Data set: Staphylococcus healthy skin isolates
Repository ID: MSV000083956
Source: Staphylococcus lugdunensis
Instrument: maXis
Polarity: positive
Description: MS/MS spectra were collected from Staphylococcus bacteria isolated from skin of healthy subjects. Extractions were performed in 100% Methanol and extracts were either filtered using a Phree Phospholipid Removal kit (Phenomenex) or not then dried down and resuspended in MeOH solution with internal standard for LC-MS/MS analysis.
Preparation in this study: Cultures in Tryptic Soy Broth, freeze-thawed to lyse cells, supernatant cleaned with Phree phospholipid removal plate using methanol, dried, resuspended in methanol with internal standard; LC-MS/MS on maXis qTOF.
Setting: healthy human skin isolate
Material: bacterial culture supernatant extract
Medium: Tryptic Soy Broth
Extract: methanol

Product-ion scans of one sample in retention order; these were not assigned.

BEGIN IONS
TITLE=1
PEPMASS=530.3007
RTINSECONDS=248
530.3023 60
528.2145 11
471.2160 14
329.1818 19
328.2106 11
327.1329 15
308.6701 11
302.1570 11
285.0498 15
284.1418 23
278.0286 12
274.1410 20
245.0987 11
244.1294 18
244.0585 12
234.1223 11
230.1570 12
229.1489 100
227.1332 14
227.1011 12
226.1156 20
225.1217 12
224.1356 14
223.1517 12
217.1343 15
212.1085 13
195.1519 11
190.1302 14
188.1426 13
184.1344 15
183.1511 26
175.1035 14
167.1039 13
155.0797 13
100.0771 15
86.0937 16
END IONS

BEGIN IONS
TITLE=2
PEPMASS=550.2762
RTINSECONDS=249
548.3017 13
526.3127 10
472.2842 11
465.2523 11
440.2308 14
423.2799 11
366.2374 11
366.1983 10
365.2227 22
359.1676 45
337.2216 25
326.2007 34
319.1508 13
309.1214 19
298.1663 9
263.1423 18
259.1379 11
250.1527 10
245.1125 14
244.1169 10
230.1645 9
230.1144 100
229.1559 29
217.1045 10
213.0919 20
212.1472 14
211.1493 33
204.1458 14
202.1548 9
199.0791 10
183.1449 18
170.0558 10
168.1185 13
155.0784 9
121.0841 11
116.0724 15
END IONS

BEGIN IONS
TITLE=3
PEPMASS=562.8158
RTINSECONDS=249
561.2606 25
560.2067 16
544.2680 17
539.1807 22
510.2508 18
472.2933 42
472.2028 20
427.2573 19
422.6811 15
397.2016 16
393.2329 16
386.0226 18
384.2047 17
380.1591 20
375.2337 15
345.1850 31
344.1761 100
344.1410 18
342.1737 45
335.1519 17
329.1209 15
285.1293 25
234.1246 16
230.1593 18
229.1572 84
229.1145 29
228.1114 16
227.0847 20
201.1245 18
199.1456 87
199.1052 32
171.1471 32
160.0951 16
159.1182 16
147.0820 16
120.0778 18
END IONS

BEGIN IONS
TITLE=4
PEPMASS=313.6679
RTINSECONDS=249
302.1253 7
301.1317 38
274.1412 11
273.1349 100
211.1454 4
206.0527 10
200.1657 19
188.0397 8
183.1469 5
178.0626 17
160.0493 12
116.0712 65
END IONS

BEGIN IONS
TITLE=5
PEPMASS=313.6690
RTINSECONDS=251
303.1378 7
302.1356 29
301.1273 26
301.0996 8
296.2368 13
295.2307 7
277.2199 13
274.1378 29
273.1274 73
271.0917 7
255.1122 9
255.0861 8
252.1716 7
249.1772 7
213.1479 7
211.1436 13
206.0568 13
206.0356 10
201.1639 9
200.1651 13
198.1422 9
195.1169 7
188.0467 14
188.0144 9
184.1452 11
183.1510 17
179.0567 6
172.1332 10
165.1279 7
163.1136 12
160.0475 8
151.1190 6
132.1013 8
116.0707 100
107.0896 9
86.0923 7
END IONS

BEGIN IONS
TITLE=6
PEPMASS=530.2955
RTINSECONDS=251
530.2994 55
528.2711 14
528.2002 13
378.2079 12
369.7086 13
358.1178 12
356.1402 17
335.1225 15
328.2424 15
302.1493 29
300.1897 12
293.1638 13
286.1542 16
284.1336 12
283.1101 16
272.1683 12
263.0073 14
254.0129 18
251.1442 13
230.1519 13
229.1525 100
229.0829 13
228.1180 19
227.1006 13
217.0891 16
215.1276 13
211.1170 13
210.1241 13
208.1096 13
201.1102 13
193.0833 14
155.0795 20
147.0694 14
127.0897 12
111.0445 13
106.0497 14
END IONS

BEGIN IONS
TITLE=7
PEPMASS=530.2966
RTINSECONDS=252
528.2508 12
527.1808 14
415.1767 10
383.2527 11
380.1603 17
344.1403 10
315.1133 10
308.2282 11
303.1352 11
301.1234 11
299.7510 9
299.1053 12
287.1826 12
286.0809 16
282.0727 11
269.1581 12
261.1303 10
256.1057 9
254.1049 12
252.1355 11
230.1560 15
230.1191 13
229.1564 100
229.0995 11
227.0075 10
225.0979 13
215.1442 24
209.0960 11
186.1268 10
185.1344 10
183.1478 17
155.0808 18
130.0574 15
121.0858 24
116.0726 22
110.0738 11
END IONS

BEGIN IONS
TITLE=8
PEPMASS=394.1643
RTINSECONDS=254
394.1662 100
392.1198 9
377.2881 9
377.1351 19
350.1307 11
348.1524 14
346.2577 7
346.1297 9
334.1362 19
334.1003 9
330.1411 13
316.1356 24
316.0826 10
307.1591 12
305.1266 9
304.6717 10
304.1383 16
282.1723 10
282.1124 14
280.1489 10
279.1126 9
270.0882 10
264.1667 18
259.1320 22
258.1227 19
246.8654 8
240.8631 8
234.1511 8
230.1559 7
229.1406 12
213.0758 11
200.1145 8
167.0811 11
155.0742 10
134.0737 13
116.0580 11
END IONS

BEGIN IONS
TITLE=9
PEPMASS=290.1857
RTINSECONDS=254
290.1834 100
273.1846 3
262.1967 5
251.1449 16
249.1371 10
248.1434 33
247.1281 7
245.0470 10
243.1176 5
231.1128 3
223.1567 14
220.1406 5
217.1563 4
205.0720 8
178.1317 8
165.0977 8
149.0600 9
118.0936 11
117.8647 7
117.0770 9
116.0669 19
110.0673 16
END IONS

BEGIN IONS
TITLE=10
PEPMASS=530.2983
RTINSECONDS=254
530.3001 78
528.2465 12
461.3037 14
460.2566 12
455.2707 12
415.6862 12
383.1886 12
354.0969 12
328.0686 17
316.1872 12
313.2367 13
305.8151 20
299.1401 26
294.9396 16
287.1104 13
284.1401 13
274.1662 16
272.1558 12
271.1433 21
251.0349 11
245.1219 16
239.0837 16
237.1143 23
230.1512 28
229.1540 100
229.0608 13
217.1206 17
211.1474 17
209.1304 13
204.0630 12
203.0892 16
186.0522 16
183.1514 14
155.0818 13
116.0657 19
104.0533 11
END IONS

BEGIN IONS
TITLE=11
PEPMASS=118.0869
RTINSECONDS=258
118.2846 5
118.0888 100
118.0617 14
118.0441 13
END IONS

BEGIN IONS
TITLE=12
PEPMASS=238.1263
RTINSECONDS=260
136.0986 100
126.0552 86
END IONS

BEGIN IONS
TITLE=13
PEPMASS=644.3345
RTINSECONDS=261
642.3035 6
571.3026 10
493.2403 13
454.3107 6
451.2504 6
417.2059 8
416.1837 26
372.1633 9
360.1901 14
340.1912 15
326.2065 7
315.1260 8
284.1130 8
283.1071 19
283.0813 7
261.1542 7
257.1467 14
255.1176 12
252.1422 6
251.1810 6
245.1189 6
244.1274 11
240.0254 6
239.1426 8
230.1497 10
230.1124 13
229.1553 100
226.1089 6
215.1156 6
213.0395 7
211.1374 7
186.1222 6
183.1365 6
166.0889 7
154.0923 6
116.0725 7
END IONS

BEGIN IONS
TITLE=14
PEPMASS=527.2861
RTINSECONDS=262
527.2849 11
483.2754 17
474.2536 11
467.1684 11
410.2305 15
400.7067 10
344.1768 12
344.1174 9
336.1525 9
327.2047 13
313.0818 15
302.1410 13
299.1356 100
285.1697 10
279.1363 18
273.1422 25
272.1528 10
271.1465 22
263.1283 9
244.1261 21
243.1384 12
230.1509 12
229.1553 75
229.1260 18
224.1042 11
213.1190 11
206.0549 11
202.1143 13
201.1187 12
200.0713 46
191.0775 10
188.0401 13
183.1544 11
150.0665 12
127.0809 12
116.0714 18
END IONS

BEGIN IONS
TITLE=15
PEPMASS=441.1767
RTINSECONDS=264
441.1739 81
439.2992 19
439.1448 16
394.1173 17
386.3414 18
370.2227 15
365.1194 16
353.1371 18
298.1964 14
295.1327 28
294.1241 48
287.1037 16
273.1309 16
267.1284 18
267.1053 14
266.1317 100
266.0848 14
261.1276 16
248.1247 25
227.1843 16
213.0626 13
211.1331 27
205.1021 17
203.1000 14
186.1681 14
186.1217 14
185.1168 26
183.0661 18
181.0792 14
168.0686 15
167.0620 23
166.0930 18
159.1027 19
138.0779 16
120.0830 14
116.0752 18
END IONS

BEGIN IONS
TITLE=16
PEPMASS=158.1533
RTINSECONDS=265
158.1562 100
153.9756 8
125.0017 12
117.1115 10
111.0738 10
102.0906 19
END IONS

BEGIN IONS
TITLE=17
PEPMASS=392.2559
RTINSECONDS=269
390.2777 26
390.2268 29
372.2744 22
371.2096 29
366.1888 20
358.1911 24
354.2668 16
341.1468 20
329.1823 21
312.2182 17
305.1798 22
300.2231 25
294.0510 27
283.1340 20
282.0935 18
278.1817 22
276.1117 15
272.1869 34
272.1701 35
255.1499 15
253.0575 18
248.1454 24
239.1789 21
229.1616 23
218.0618 25
215.1107 17
212.1487 23
201.1595 100
197.1304 26
185.1301 16
185.1033 26
179.1182 16
168.1410 19
159.0946 48
157.1420 24
102.0901 76
END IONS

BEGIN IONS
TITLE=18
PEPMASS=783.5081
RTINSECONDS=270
783.5134 100
766.4144 8
765.5007 22
682.4376 12
583.3530 16
581.3727 12
498.2843 8
484.2915 10
470.2585 9
456.2977 8
440.2704 7
428.2274 8
399.2321 8
393.2087 7
373.2116 8
372.2118 8
371.2162 15
308.1915 9
300.1672 28
286.1593 11
286.1254 8
275.1546 8
273.1740 7
272.1752 27
255.1474 10
254.1478 7
245.1229 10
239.1729 9
229.1513 12
201.1620 15
199.1466 7
185.1308 9
183.1474 11
161.0957 7
160.0938 8
159.0918 18
END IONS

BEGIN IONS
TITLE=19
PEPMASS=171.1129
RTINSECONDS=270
171.1155 100
154.0862 11
END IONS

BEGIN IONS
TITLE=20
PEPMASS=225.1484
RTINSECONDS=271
225.1487 100
179.1264 4
177.9536 2
169.1007 3
168.1110 3
165.1003 2
END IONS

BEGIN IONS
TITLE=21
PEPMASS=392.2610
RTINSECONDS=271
389.9924 11
377.3237 12
371.2110 11
343.0460 14
331.1707 14
312.2167 13
301.2272 13
301.1783 11
298.2059 12
245.1692 13
245.1340 13
244.1335 12
243.1350 15
239.2226 14
230.1444 12
215.1273 18
202.1588 31
201.1595 29
201.1391 26
200.1502 17
199.1125 14
197.1310 20
196.1137 13
186.1239 12
185.1283 34
166.0924 11
159.0969 43
158.1250 12
157.1370 24
149.0250 14
147.1155 18
127.0782 19
120.0795 12
116.0779 29
102.0898 100
94.0589 14
END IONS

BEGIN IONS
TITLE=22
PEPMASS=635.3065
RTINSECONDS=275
635.3112 53
630.2862 10
521.2476 18
520.3653 9
520.2453 100
520.1921 15
440.3257 8
439.3247 12
411.2891 10
383.1552 9
376.1636 9
373.1082 10
359.1805 10
358.1861 29
357.1827 68
347.1462 8
344.1709 9
313.8699 11
294.0999 9
263.1208 11
261.1275 29
260.1300 11
255.1585 10
245.1157 13
233.1293 15
230.1130 13
229.1532 10
216.0791 8
213.1329 9
210.1378 11
191.0842 9
173.1198 9
117.0718 12
116.0678 16
103.0747 9
102.0564 9
END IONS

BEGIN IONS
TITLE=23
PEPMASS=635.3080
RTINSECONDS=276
635.3083 79
541.2589 17
521.2371 57
520.2438 79
430.1376 20
391.0850 23
385.2172 22
384.2231 26
369.1406 16
363.0766 22
358.8815 18
358.1529 18
357.1817 100
355.9863 21
345.1795 19
344.1799 26
331.1909 18
329.1967 16
328.1643 21
326.1208 18
316.1955 28
314.1722 16
294.1526 25
279.1336 34
262.1407 24
241.7684 16
230.1539 19
230.1288 23
229.1559 30
215.1367 20
211.1564 17
199.1101 22
191.1227 19
175.0392 16
120.0581 21
116.0763 37
END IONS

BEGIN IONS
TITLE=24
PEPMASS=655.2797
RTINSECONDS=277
655.2729 100
653.3925 30
653.3146 15
652.4078 24
636.3394 15
620.3734 13
596.2537 24
583.3199 13
553.2325 12
538.2779 17
523.2273 45
489.2405 13
440.2357 15
409.2779 31
376.2060 15
344.1714 23
336.1213 15
327.2036 15
326.1971 31
287.1940 12
287.1074 13
280.1522 18
270.0750 16
263.1382 14
252.1272 18
245.1505 15
244.1312 48
229.1598 28
228.1084 25
213.1311 13
212.1105 14
209.1157 14
197.1156 18
185.1485 16
110.0734 17
87.0938 12
END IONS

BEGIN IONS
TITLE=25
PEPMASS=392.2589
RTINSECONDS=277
372.2104 7
371.2063 30
354.2082 12
336.1980 8
309.1386 7
308.1330 12
308.0976 12
300.2389 12
300.1667 42
300.1331 7
294.2139 7
286.1512 46
281.1994 10
280.1425 11
273.1774 15
272.1786 60
255.1555 22
239.1783 21
224.1240 8
217.1599 7
213.1553 15
202.1578 8
201.1586 49
199.1479 20
189.0962 8
187.0825 11
186.1661 8
185.1301 22
184.2125 8
172.1555 16
171.1462 29
159.0929 69
157.1333 33
149.0247 15
103.0941 10
102.0912 100
END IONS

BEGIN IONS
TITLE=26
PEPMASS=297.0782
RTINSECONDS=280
297.0778 100
295.1284 8
283.0520 27
282.0496 53
279.2432 7
278.2371 11
278.2018 8
277.2072 6
268.0446 8
257.2387 21
225.0606 11
198.1274 19
169.1000 6
END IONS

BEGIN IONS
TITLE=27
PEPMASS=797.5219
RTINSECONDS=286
797.5299 100
781.5297 6
780.5278 9
779.5197 17
696.4558 7
696.4131 7
599.3845 8
597.3469 7
583.3331 7
564.3390 6
498.2996 9
471.3330 6
429.2449 6
385.2543 11
385.2227 12
385.1804 9
379.2652 6
361.1779 7
342.1859 7
331.1770 7
314.1791 9
300.1773 10
284.1060 6
272.1714 22
264.2032 7
256.1271 6
255.1483 8
230.1055 6
229.1507 7
199.1390 17
199.1046 7
187.0814 7
170.0685 7
159.0893 32
132.0974 6
130.0650 8
END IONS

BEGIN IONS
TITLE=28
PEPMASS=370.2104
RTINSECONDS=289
301.1330 19
273.1352 30
273.1013 6
231.1265 10
230.1635 11
229.1538 100
211.1406 4
206.0569 9
183.1460 8
133.1074 4
132.1024 4
END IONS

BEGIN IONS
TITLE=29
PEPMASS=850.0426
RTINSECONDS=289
808.9964 20
807.9982 100
807.9254 15
675.9794 21
673.1017 6
666.3133 6
612.2065 7
563.9955 7
558.3448 7
543.9246 6
523.9543 10
521.2496 6
479.2389 6
464.1895 8
451.9859 8
431.9484 7
380.1666 6
375.1161 6
366.1487 8
359.9312 12
357.9543 6
348.9733 6
338.1269 6
300.9397 10
299.9260 7
286.0156 8
279.0454 6
251.1257 7
247.9450 7
246.9243 6
245.9327 9
245.1086 6
244.1275 8
223.9309 6
212.9257 8
165.9432 6
END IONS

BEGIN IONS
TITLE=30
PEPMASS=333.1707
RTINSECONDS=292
333.1674 100
331.2043 6
313.1964 8
302.9043 5
294.0708 6
289.1180 10
279.2291 11
263.1683 7
259.0054 5
253.1982 8
248.1044 5
235.0726 6
210.1526 10
179.0790 8
159.1216 12
157.1067 7
END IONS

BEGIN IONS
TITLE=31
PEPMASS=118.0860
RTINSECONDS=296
118.0874 100
END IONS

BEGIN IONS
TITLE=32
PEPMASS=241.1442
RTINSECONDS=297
220.1374 7
195.1497 7
182.1297 11
181.1223 100
181.0737 12
173.0759 15
168.0669 5
162.0452 14
155.0754 11
127.0704 6
111.0835 7
109.0689 11
87.0810 43
END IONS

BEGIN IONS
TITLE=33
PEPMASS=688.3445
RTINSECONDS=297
688.3445 25
574.2709 15
573.2795 31
553.3265 5
461.1991 4
460.1950 12
365.1583 4
364.1520 7
363.1418 38
336.1528 22
335.1511 68
327.2089 9
326.2071 100
269.0698 7
268.0718 47
250.0597 17
229.1589 6
211.1434 35
183.1471 31
END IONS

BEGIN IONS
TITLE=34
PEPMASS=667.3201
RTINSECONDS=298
667.3270 5
597.1114 4
546.1935 5
534.1708 6
518.2009 7
495.1602 7
477.2264 4
475.0125 7
468.2115 5
457.9985 7
417.1190 6
369.1040 6
360.1868 4
347.1725 10
346.0572 4
335.2131 6
303.1510 6
294.9307 4
294.1157 13
293.1068 25
292.1063 100
266.1260 13
265.1118 12
264.1143 54
264.0853 19
263.1411 5
263.1179 8
251.1327 4
243.1323 5
230.1064 7
215.1380 5
213.0697 6
195.0482 7
168.0748 9
167.0535 5
116.0784 16
END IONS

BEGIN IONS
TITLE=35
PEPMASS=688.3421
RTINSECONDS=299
688.3318 14
650.0511 15
647.2477 12
522.1259 13
482.2946 14
472.2931 13
460.2127 14
443.0500 11
437.2130 12
431.2354 22
428.2011 15
411.1667 14
410.1826 13
387.1826 12
363.1360 60
336.1619 24
336.1319 16
335.1498 100
333.1389 14
329.1593 14
326.2112 52
326.1941 44
318.1576 14
305.1788 11
297.9945 13
284.1472 12
268.0738 32
268.0443 13
267.0476 14
265.0856 14
250.0618 27
234.1649 11
183.1399 11
169.1327 16
163.0505 14
157.1152 14
END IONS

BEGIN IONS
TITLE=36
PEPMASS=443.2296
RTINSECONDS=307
443.2348 100
440.6536 7
425.1740 4
413.2085 4
413.1669 7
400.1808 12
400.1191 3
399.1682 33
399.1146 5
386.1491 5
384.1240 6
382.6509 3
378.1224 8
371.1592 7
355.0776 10
348.1685 8
342.1094 6
340.2501 8
335.0461 5
327.2156 5
289.1152 8
275.1054 7
253.2006 8
247.0594 7
244.1170 5
241.8136 3
230.1458 11
224.0337 8
217.1326 13
213.0293 7
185.1656 5
173.1255 10
165.0048 9
137.0968 6
136.0671 7
133.0582 10
END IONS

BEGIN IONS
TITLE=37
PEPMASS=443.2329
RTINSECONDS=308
443.2313 100
421.1384 12
399.6602 5
399.1562 31
399.1228 20
386.2445 11
385.2538 5
383.2248 19
325.0490 12
287.3338 4
283.1344 15
279.1329 16
261.1321 13
257.2309 23
250.0399 27
234.1269 18
233.1393 15
229.1395 17
229.1214 19
194.0710 14
118.0905 24
116.0620 16
END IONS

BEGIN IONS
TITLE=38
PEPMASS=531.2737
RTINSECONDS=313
531.2763 25
411.1786 5
397.1995 9
307.1149 7
263.1279 19
133.0669 14
120.0910 7
119.0855 100
END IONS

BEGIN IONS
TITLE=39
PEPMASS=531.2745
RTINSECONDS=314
520.1561 8
477.2624 11
453.1526 12
447.1435 16
415.1994 27
411.1854 13
402.1674 10
364.9598 11
339.0612 9
338.1781 6
330.1462 8
326.2404 11
302.1025 9
288.2150 10
281.1265 8
279.1079 6
267.8270 12
265.1895 12
243.1060 10
235.1361 10
229.1517 11
187.1418 15
157.1097 19
134.0364 5
133.0877 14
133.0600 15
120.0933 13
119.0872 100
118.0882 46
113.0656 17
97.0258 10
END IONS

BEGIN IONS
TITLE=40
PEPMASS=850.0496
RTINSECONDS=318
850.0494 38
809.0293 12
808.9908 12
808.0009 100
807.8586 7
695.9866 7
677.8082 5
676.0069 5
675.9652 7
655.9693 5
636.9099 5
622.7056 6
581.8970 5
579.9910 6
566.9478 6
563.9742 7
523.9495 5
471.9226 7
437.1873 6
431.9163 5
409.9548 5
394.0460 5
388.9816 5
353.2423 5
344.9297 5
340.8977 5
319.9348 4
301.1137 5
299.9383 5
248.9134 6
241.9069 6
237.0302 7
236.9647 5
175.9843 5
119.0857 8
101.0405 8
END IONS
